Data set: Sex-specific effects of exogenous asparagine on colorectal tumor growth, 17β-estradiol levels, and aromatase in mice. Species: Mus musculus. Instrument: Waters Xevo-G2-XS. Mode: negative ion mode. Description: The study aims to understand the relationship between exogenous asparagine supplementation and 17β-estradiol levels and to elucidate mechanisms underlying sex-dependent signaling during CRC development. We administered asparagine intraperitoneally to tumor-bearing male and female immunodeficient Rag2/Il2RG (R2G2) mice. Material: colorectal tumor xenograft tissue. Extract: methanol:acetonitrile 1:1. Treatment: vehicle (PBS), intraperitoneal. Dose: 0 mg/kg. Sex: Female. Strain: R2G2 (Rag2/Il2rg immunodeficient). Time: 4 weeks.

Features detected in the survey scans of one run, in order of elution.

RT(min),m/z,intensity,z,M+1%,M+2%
0.67,511.470,4.7e3,1,36,-
0.67,364.149,3.9e3,-,-,-
0.67,717.563,3.5e3,-,-,-
0.67,429.263,3.3e3,-,-,-
0.67,874.563,3.1e3,-,-,-
0.67,792.739,2.9e3,1,75,-
0.67,211.033,2.6e3,-,-,-
0.67,589.513,2.2e3,-,-,-
0.67,371.219,2.2e3,-,-,-
0.67,409.185,2.1e3,-,-,-
0.67,648.627,1.7e3,-,-,-
0.68,583.469,1.0e4,1,42,-
0.68,267.111,8.3e3,-,-,-
0.68,585.485,8.0e3,1,39,-
0.68,535.472,7.7e3,-,-,-
0.68,265.143,7.5e3,-,-,-
0.68,537.486,7.3e3,1,41,-
0.68,342.245,7.1e3,-,-,-
0.68,581.452,6.6e3,-,-,-
0.68,557.450,5.8e3,1,34,-
0.68,476.276,4.7e3,-,-,-
0.68,671.580,4.4e3,-,-,-
0.68,619.431,4.2e3,-,-,-
0.68,587.499,3.7e3,-,-,-
0.68,533.454,3.3e3,-,-,-
0.68,239.199,3.2e3,-,-,-
0.68,509.455,2.5e3,-,-,-
0.68,539.500,2.3e3,-,-,-
0.68,253.052,2.3e3,-,-,-
0.68,347.219,1.9e3,-,-,-
0.68,377.197,1.8e3,-,-,-
0.68,182.044,3.5e3,-,-,-
0.68,323.259,3.3e3,-,-,-
0.68,425.362,2.8e3,-,-,-
0.68,477.273,2.0e3,-,-,-
0.68,349.235,2.0e3,-,-,-
0.68,361.130,2.0e3,-,-,-
0.68,369.263,1.9e3,-,-,-
0.68,831.511,1.5e3,-,-,-
0.69,344.152,5.7e3,-,-,-
0.69,705.395,5.1e3,-,-,-
0.69,622.487,3.2e3,-,-,-
0.69,683.412,2.8e3,-,-,-
0.69,229.071,2.7e3,-,-,-
0.69,829.501,2.3e3,-,-,-
0.69,329.044,1.3e3,-,-,-
0.70,783.517,7.6e3,1,40,-
0.70,320.075,6.0e3,-,-,-
0.70,341.186,5.7e3,-,-,-
0.70,741.517,5.0e3,1,42,-
0.70,902.633,4.4e3,1,46,-
0.70,397.329,2.9e3,-,-,-
0.70,904.647,1.9e3,-,-,-
0.70,624.500,1.8e3,-,-,-
0.70,1169.734,1.6e3,-,-,-
0.70,711.470,1.5e3,-,-,-
0.70,724.981,1.4e3,-,-,-
0.70,312.169,1.2e3,-,-,-
0.70,213.183,8.1e3,-,-,-
0.70,797.818,5.7e3,-,-,-
0.70,912.619,4.5e3,-,-,-
0.70,550.481,4.4e3,-,-,-
0.70,309.170,3.3e3,-,-,-
0.70,343.245,1.9e3,-,-,-
0.70,809.533,1.9e3,-,-,-
0.70,900.619,1.7e3,-,-,-
0.71,873.556,7.6e3,-,-,-
0.71,596.469,4.3e3,1,45,-
0.71,876.615,4.2e3,-,-,-
0.71,247.168,2.7e3,-,-,-
0.71,239.995,2.7e3,-,-,-
0.71,148.039,1.4e3,-,-,-
0.71,782.526,6.9e3,-,-,-
0.71,431.136,4.5e3,-,-,-
0.71,211.131,3.7e3,-,-,-
0.71,95.951,2.9e3,-,-,-
0.71,397.222,1.7e3,-,-,-
0.71,853.585,1.3e3,-,-,-
0.71,1097.740,1.1e3,-,-,-
0.72,834.566,7.8e3,-,-,-
0.72,287.219,4.8e3,-,-,-
0.72,813.558,1.8e3,-,-,-
0.72,203.036,1.2e3,-,-,-
0.72,198.156,1.0e4,-,-,-
0.72,233.189,6.6e3,-,-,-
0.72,383.351,5.7e3,-,-,-
0.72,789.467,4.3e3,-,-,-
0.72,231.086,3.1e3,-,-,-
0.72,351.183,2.1e3,-,-,-
0.73,140.033,7.0e3,-,-,-
0.73,785.530,6.2e3,1,55,-
0.73,396.004,5.1e3,-,-,-
0.73,185.041,4.8e3,-,-,-
0.73,353.304,3.7e3,-,-,-
0.73,1036.771,2.5e3,1,84,-
0.73,856.611,2.3e3,-,-,-
0.73,133.989,1.8e3,-,-,-
0.73,1010.753,6.6e3,1,83,-
0.73,787.542,6.0e3,-,-,-
0.73,185.153,5.3e3,-,-,-
